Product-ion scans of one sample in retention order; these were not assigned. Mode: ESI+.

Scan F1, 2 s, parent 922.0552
177.071:38 341.930:36 532.801:37 583.610:39 622.024:100 629.817:40 631.698:39 632.871:37 636.709:43 641.778:40 644.006:85 665.700:38 809.007:37

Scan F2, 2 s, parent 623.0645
289.942:6 290.926:5 331.954:11 351.961:9 353.956:5 373.966:5 393.970:23 395.969:4 413.977:12 415.973:13 455.988:18 457.984:6 475.994:21 477.990:38 478.986:5 540.007:100 541.007:12 558.018:35 559.022:4

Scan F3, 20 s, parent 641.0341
124.032:48 174.051:58 197.131:100 224.023:62 270.987:60 388.018:41 402.760:44 410.871:51 420.065:43 432.946:41 493.498:51 512.875:44 539.974:46

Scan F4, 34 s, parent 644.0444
157.083:35 197.142:34 238.994:25 253.075:27 257.159:26 289.964:31 391.845:34 394.009:27 397.050:25 443.670:25 464.735:37 487.991:26 525.912:32 570.106:33 602.028:100

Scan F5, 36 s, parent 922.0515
489.890:78 547.733:52 583.744:70 587.819:66 594.603:50 622.042:100 644.038:56 684.684:52 745.839:47 767.702:48 909.456:66

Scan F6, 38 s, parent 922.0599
165.057:80 487.354:77 513.942:70 535.965:75 622.000:66 635.873:100 659.747:84

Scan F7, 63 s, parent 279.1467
97.027:28 111.041:13 114.092:18 126.091:39 130.086:13 145.046:15 147.078:18 150.090:35 154.087:18 162.081:17 164.094:14 165.088:25 166.087:15 168.084:22 171.091:26 177.092:22 180.100:27 186.096:47 192.101:14 198.111:47 201.094:13 214.108:26 216.122:100 217.128:16 227.141:16 243.112:20 252.120:27 263.153:13

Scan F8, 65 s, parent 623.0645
191.075:4 269.937:6 287.955:6 289.941:8 311.945:4 331.952:13 333.950:7 349.961:4 351.960:9 353.955:7 373.966:8 393.970:22 395.967:5 411.981:5 413.978:14 415.971:13 416.962:4 455.987:22 457.986:9 476.000:27 477.993:41 540.008:100 541.012:13 558.020:32 559.039:5

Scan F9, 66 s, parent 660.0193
106.952:31 122.923:50 174.937:32 190.908:12 191.077:21 207.050:19 209.058:8 226.950:27 232.898:11 236.900:8 242.926:100 243.927:14 244.924:12 258.899:51 274.872:8 332.050:8 362.938:12 369.046:15 375.177:13 378.901:32 430.919:15 446.887:22 507.201:8 513.036:12 514.869:8 537.224:14 657.288:36 658.271:22

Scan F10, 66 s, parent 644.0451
122.925:100 174.938:47 190.914:60 191.047:11 191.082:16 207.051:53 208.057:17 223.028:28 226.953:76 226.985:12 236.908:14 242.925:93 251.063:13 258.902:60 260.901:14 274.874:19 275.033:14 327.055:23 343.035:15 353.070:13 355.060:14 369.040:14 394.870:14 446.895:13 463.031:12 521.240:35 641.278:54 642.293:28

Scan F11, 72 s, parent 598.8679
106.951:23 122.925:69 124.925:12 158.963:8 174.938:32 190.912:35 206.889:4 207.049:7 226.952:15 242.925:100 244.926:7 258.900:67 260.898:17 274.875:10 310.915:6 315.149:5 326.890:5 394.880:5 435.192:11 477.198:7 597.252:30

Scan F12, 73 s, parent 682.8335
106.950:9 122.925:83 124.922:8 174.939:14 190.912:39 192.908:7 206.888:12 226.953:9 242.927:52 244.926:5 258.900:100 259.901:4 260.900:18 274.874:41 276.874:7 310.915:4 326.888:9 378.900:7 394.876:11 446.883:4 462.868:6

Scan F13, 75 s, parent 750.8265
106.950:7 122.924:51 124.924:5 174.937:15 190.912:22 206.884:8 208.885:5 226.948:4 242.925:68 258.899:100 260.899:15 274.873:38 276.870:5 326.883:11 342.858:6 378.900:12 394.872:16 410.850:9 446.888:6 462.860:10 478.836:4

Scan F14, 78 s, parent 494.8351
122.925:100 124.922:14 174.941:6 185.044:4 190.912:24 192.908:4 206.885:17 208.885:6 211.104:15 253.112:6 258.900:12 274.869:12 293.148:4 311.160:5 331.146:13 337.131:4 355.149:6 373.157:34 374.153:4 408.146:6 457.179:6 493.203:35

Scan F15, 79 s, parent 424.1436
122.923:72 130.086:16 144.068:19 144.990:18 188.898:14 191.078:78 194.115:16 203.077:17 212.125:20 216.121:20 219.083:17 219.124:20 225.116:16 230.135:15 233.091:17 238.133:15 243.099:17 246.135:19 248.148:19 260.045:14 261.064:19 262.069:100 264.068:26 271.109:16 273.158:18 304.078:33 315.093:51 340.156:24

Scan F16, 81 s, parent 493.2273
122.924:10 130.086:13 143.029:12 148.070:10 191.114:12 211.106:60 253.115:23 254.124:10 313.136:10 316.151:11 317.143:9 329.174:10 331.147:50 337.140:11 343.145:28 355.142:12 373.158:100 374.156:15 424.174:13 442.184:67 443.183:62 457.181:15 460.198:34 461.195:41 475.194:17 476.194:12 478.205:24 479.206:24

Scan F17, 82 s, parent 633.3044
111.044:11 130.089:16 164.106:10 176.091:10 194.119:16 212.129:20 228.126:23 230.139:46 246.134:41 256.120:16 274.129:43 275.133:12 290.123:9 292.139:18 453.204:15 517.245:15 535.251:9 561.235:12 579.242:32 580.249:15 595.232:16 597.251:100 598.252:28 613.243:17 614.247:10 615.260:82 616.265:16 631.254:22

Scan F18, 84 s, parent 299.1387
110.077:13 120.064:14 126.056:10 130.084:11 137.067:99 142.086:11 149.069:44 150.072:9 157.102:13 179.078:100 181.095:25 192.063:11 201.065:17 202.067:9 205.117:9 209.090:15 210.094:9 211.123:9 225.120:10 232.138:9 239.094:9 245.893:20 255.141:10 263.098:70 263.903:44 264.104:11 265.902:12 281.111:17

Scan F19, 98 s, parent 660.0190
189.087:34 212.130:17 225.090:13 230.137:17 274.132:34 300.129:22 318.125:14 443.185:15 461.190:16 543.241:29 547.215:13 561.250:23 587.229:26 588.221:15 604.247:18 605.244:88 606.241:27 607.239:28 622.246:25 623.249:95 624.250:35 625.247:42 626.254:14 640.261:19 641.261:100 642.266:60 643.261:38 644.275:17

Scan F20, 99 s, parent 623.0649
287.950:4 289.944:6 290.928:5 329.963:5 331.957:10 333.951:5 351.957:8 353.956:5 393.970:20 413.978:12 415.969:16 455.987:17 457.985:6 475.993:19 477.990:36 478.982:5 540.007:100 541.006:12 558.017:35

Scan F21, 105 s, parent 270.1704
98.060:6 110.071:5 112.088:4 120.079:4 141.064:11 156.076:7 164.119:9 165.102:35 182.131:8 183.115:39 210.124:46 211.108:100 212.108:13 228.139:4 236.103:10 253.125:5

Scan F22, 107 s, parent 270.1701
98.058:9 110.069:9 112.093:4 113.073:4 120.080:8 141.066:20 142.072:6 148.075:5 164.120:8 165.103:33 166.102:5 175.118:6 182.128:7 183.112:27 184.112:4 210.124:52 211.108:100 212.112:13 228.140:4 236.113:4

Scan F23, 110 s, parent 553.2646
110.061:26 128.071:100 184.061:35 191.104:25 193.096:13 201.086:46 225.125:30 253.124:12 255.128:15 272.112:13 293.117:26 309.111:15 321.145:16 328.149:18 366.171:13 391.184:28 403.183:21 420.178:12 425.210:28 437.197:15 455.215:15 469.193:44 470.196:19 481.193:21 499.204:57 500.202:17 517.212:13 535.225:13

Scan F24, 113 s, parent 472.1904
102.057:27 144.069:28 156.070:23 160.059:33 174.076:46 180.063:31 203.080:41 210.074:22 214.071:23 226.070:41 228.089:26 245.089:22 246.101:36 274.092:81 275.102:27 288.109:42 292.103:88 305.109:56 306.118:29 316.107:70 334.115:86 358.110:39 400.119:31 408.154:30 418.136:83 435.198:24 436.146:100 437.152:28

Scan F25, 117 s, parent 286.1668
98.979:5 101.110:7 110.073:6 116.067:5 125.074:5 128.067:6 129.073:10 138.094:5 139.047:11 155.084:7 163.095:6 164.071:6 175.117:9 180.105:5 180.952:5 181.098:100 194.116:6 208.107:13 209.089:51 210.094:20 212.104:6 213.127:5 227.102:34 228.104:14 246.149:6 251.120:6 256.149:6 269.118:11

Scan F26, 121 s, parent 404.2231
141.069:12 141.103:11 144.063:9 159.078:9 161.014:11 162.075:9 195.114:99 196.107:12 197.126:13 203.059:10 205.095:12 223.108:49 224.112:15 225.037:13 225.079:11 225.126:68 226.125:11 233.104:10 242.155:16 254.153:50 320.162:100 321.167:14 322.138:28 322.183:15 332.166:13 350.172:28 368.181:20 371.159:11

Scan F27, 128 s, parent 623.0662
269.936:5 287.946:5 289.945:7 290.928:5 291.941:4 331.953:12 333.950:4 351.959:9 353.954:5 373.963:4 393.970:20 413.979:10 415.972:12 455.984:20 457.983:5 475.992:20 477.988:34 478.990:4 540.006:100 541.011:12 558.015:34 559.022:4

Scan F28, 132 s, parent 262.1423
99.045:8 107.063:12 110.064:7 112.037:21 112.074:12 125.069:12 126.053:10 126.090:10 128.076:8 129.103:7 130.090:9 142.047:9 142.086:10 143.060:13 154.083:10 163.052:7 164.108:11 171.082:11 179.089:8 181.061:7 181.081:8 196.096:7 198.113:42 199.105:13 200.111:8 216.123:100 234.132:9 244.118:42

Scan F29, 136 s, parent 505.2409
112.051:54 127.086:10 138.059:7 156.065:12 174.077:20 189.086:21 190.084:8 196.112:9 205.097:77 206.099:14 233.094:29 235.110:63 236.113:8 253.119:100 254.116:8 271.137:8 281.110:9 286.140:20 289.140:6 421.171:38 422.173:12 451.185:22 452.178:6 453.198:7 469.189:12 470.199:7 471.186:8 505.247:10

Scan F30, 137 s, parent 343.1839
110.065:12 112.087:11 115.084:19 127.086:100 129.063:21 138.057:9 139.054:10 143.089:9 154.085:9 155.081:18 158.089:9 166.064:15 168.064:8 172.108:10 173.096:12 181.096:53 189.085:19 192.072:11 209.091:63 215.110:28 221.123:9 244.130:14 251.116:23 268.142:29 283.135:12 284.124:9 286.152:17 298.150:10

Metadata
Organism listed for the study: Colostethus panamansis
MS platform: maXis
Extract: ethyl acetate
Setting: ventral skin
Medium: R2A broth
Data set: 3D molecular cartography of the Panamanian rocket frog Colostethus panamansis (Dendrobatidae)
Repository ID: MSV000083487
